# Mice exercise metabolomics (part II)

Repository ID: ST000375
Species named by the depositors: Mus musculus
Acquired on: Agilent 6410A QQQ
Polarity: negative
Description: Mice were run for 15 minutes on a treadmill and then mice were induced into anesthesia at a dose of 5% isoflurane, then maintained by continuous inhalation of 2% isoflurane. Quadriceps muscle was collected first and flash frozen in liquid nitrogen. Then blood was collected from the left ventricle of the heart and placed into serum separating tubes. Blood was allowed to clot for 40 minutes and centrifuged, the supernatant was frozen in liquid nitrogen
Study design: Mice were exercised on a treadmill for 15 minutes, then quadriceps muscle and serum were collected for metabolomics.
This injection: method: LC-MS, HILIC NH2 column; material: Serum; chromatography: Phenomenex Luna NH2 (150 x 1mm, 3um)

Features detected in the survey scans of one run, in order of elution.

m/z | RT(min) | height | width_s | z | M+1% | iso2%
293.893 | 15.40 | 6.6e2 | 25 | - | - | -
196.906 | 15.42 | 1.5e3 | 40 | - | - | -
503.277 | 15.42 | 1.4e3 | 98 | - | - | -
307.082 | 15.42 | 1.2e3 | 23 | - | - | -
159.846 | 15.44 | 1.1e3 | 10 | - | - | -
274.884 | 15.45 | 9.3e2 | 20 | - | - | -
365.893 | 15.45 | 8.5e2 | 13 | - | - | -
311.910 | 15.47 | 8.8e2 | 16 | - | - | -
270.903 | 15.47 | 8.0e2 | 6 | - | - | -
337.902 | 15.47 | 7.9e2 | 15 | - | - | -
153.872 | 15.47 | 7.3e2 | 14 | - | - | -
330.922 | 15.50 | 1.5e3 | 73 | - | - | -
257.822 | 15.50 | 1.4e3 | 16 | - | - | -
431.228 | 15.54 | 1.4e3 | 9 | - | - | -
314.910 | 15.54 | 1.2e3 | 33 | - | - | -
261.058 | 15.54 | 1.1e3 | 14 | - | - | -
365.888 | 15.54 | 7.4e2 | 9 | - | - | -
177.039 | 15.54 | 6.9e2 | 12 | - | - | -
488.966 | 15.54 | 6.9e2 | 5 | - | - | -
172.838 | 15.55 | 7.6e2 | 21 | - | - | -
290.908 | 15.57 | 9.7e2 | 6 | - | - | -
209.069 | 15.57 | 9.5e2 | 36 | - | - | -
284.267 | 15.57 | 7.3e2 | 10 | - | - | -
164.839 | 15.59 | 1.1e3 | 96 | - | - | -
289.912 | 15.60 | 1.2e3 | 44 | - | - | -
174.956 | 15.60 | 1.2e3 | 14 | - | - | -
461.273 | 15.60 | 1.0e3 | 79 | - | - | -
343.214 | 15.60 | 9.2e2 | 9 | - | - | -
270.938 | 15.60 | 8.2e2 | 9 | - | - | -
299.823 | 15.60 | 8.2e2 | 24 | - | - | -
250.982 | 15.60 | 8.0e2 | 26 | - | - | -
208.073 | 15.60 | 7.6e2 | 60 | - | - | -
311.908 | 15.62 | 9.9e2 | 9 | - | - | -
257.925 | 15.62 | 9.4e2 | 14 | - | - | -
293.897 | 15.62 | 7.3e2 | 22 | - | - | -
330.976 | 15.64 | 9.0e2 | 6 | - | - | -
198.963 | 15.64 | 8.3e2 | 8 | - | - | -
315.184 | 15.65 | 1.4e3 | 11 | - | - | -
257.821 | 15.65 | 1.2e3 | 9 | - | - | -
438.973 | 15.65 | 1.2e3 | 6 | - | - | -
489.275 | 15.65 | 1.1e3 | 9 | - | - | -
339.035 | 15.65 | 1.0e3 | 34 | - | - | -
143.113 | 15.65 | 1.0e3 | 9 | - | - | -
396.868 | 15.65 | 9.7e2 | 55 | - | - | -
350.865 | 15.65 | 9.3e2 | 10 | - | - | -
271.163 | 15.65 | 7.7e2 | 23 | - | - | -
313.911 | 15.65 | 7.7e2 | 45 | - | - | -
351.189 | 15.65 | 6.8e2 | 8 | - | - | -
438.964 | 15.67 | 1.0e3 | 14 | - | - | -
338.899 | 15.67 | 6.5e2 | 24 | - | - | -
136.895 | 15.70 | 1.5e3 | 31 | - | - | -
176.049 | 15.70 | 1.0e3 | 22 | - | - | -
211.937 | 15.70 | 9.0e2 | 28 | - | - | -
196.911 | 15.72 | 1.5e3 | 9 | - | - | -
255.825 | 15.72 | 1.4e3 | 68 | - | - | -
290.911 | 15.72 | 1.0e3 | 21 | - | - | -
193.061 | 15.72 | 7.0e2 | 27 | - | - | -
195.907 | 15.74 | 1.1e3 | 68 | - | - | -
310.909 | 15.75 | 1.7e3 | 8 | - | - | -
221.847 | 15.75 | 8.0e2 | 21 | - | - | -
335.906 | 15.75 | 7.6e2 | 19 | - | - | -
445.281 | 15.75 | 7.1e2 | 13 | - | - | -
311.914 | 15.77 | 9.7e2 | 28 | - | - | -
352.864 | 15.77 | 7.7e2 | 13 | - | - | -
365.893 | 15.77 | 6.7e2 | 12 | - | - | -
173.960 | 15.79 | 1.1e3 | 25 | - | - | -
274.886 | 15.79 | 9.6e2 | 10 | - | - | -
256.243 | 15.79 | 8.6e2 | 13 | - | - | -
705.996 | 15.79 | 7.9e2 | 11 | - | - | -
157.128 | 15.82 | 1.5e3 | 14 | - | - | -
159.847 | 15.82 | 1.1e3 | 9 | - | - | -
283.270 | 15.84 | 2.1e3 | 14 | 1 | 25 | -
309.106 | 15.84 | 1.2e3 | 17 | - | - | -
230.988 | 15.84 | 9.2e2 | 11 | - | - | -
273.887 | 15.84 | 7.1e2 | 30 | - | - | -
235.185 | 15.84 | 7.0e2 | 10 | - | - | -
214.919 | 15.85 | 1.6e3 | 11 | - | - | -
257.823 | 15.85 | 1.4e3 | 18 | - | - | -
285.107 | 15.87 | 1.0e3 | 9 | - | - | -
806.989 | 15.87 | 7.7e2 | 40 | - | - | -
313.906 | 15.87 | 6.7e2 | 8 | - | - | -
257.928 | 15.89 | 9.5e2 | 13 | - | - | -
116.932 | 15.89 | 8.9e2 | 30 | - | - | -
515.281 | 15.89 | 7.5e2 | 17 | - | - | -
248.046 | 15.89 | 7.1e2 | 26 | - | - | -
157.124 | 15.90 | 1.4e3 | 8 | - | - | -
338.971 | 15.90 | 1.4e3 | 5 | - | - | -
193.057 | 15.90 | 9.9e2 | 34 | - | - | -
161.843 | 15.90 | 9.6e2 | 6 | - | - | -
171.140 | 15.90 | 9.5e2 | 29 | - | - | -
337.903 | 15.90 | 7.9e2 | 22 | - | - | -
327.020 | 15.90 | 6.8e2 | 8 | - | - | -
136.895 | 15.94 | 1.3e3 | 19 | - | - | -
209.066 | 15.94 | 8.1e2 | 16 | - | - | -
180.991 | 15.94 | 6.8e2 | 10 | - | - | -
235.180 | 15.94 | 6.5e2 | 9 | - | - | -
115.079 | 15.95 | 8.3e2 | 18 | - | - | -
196.905 | 15.99 | 1.8e3 | 32 | - | - | -
144.069 | 15.99 | 1.5e3 | 10 | - | - | -
261.063 | 15.99 | 1.4e3 | 10 | - | - | -
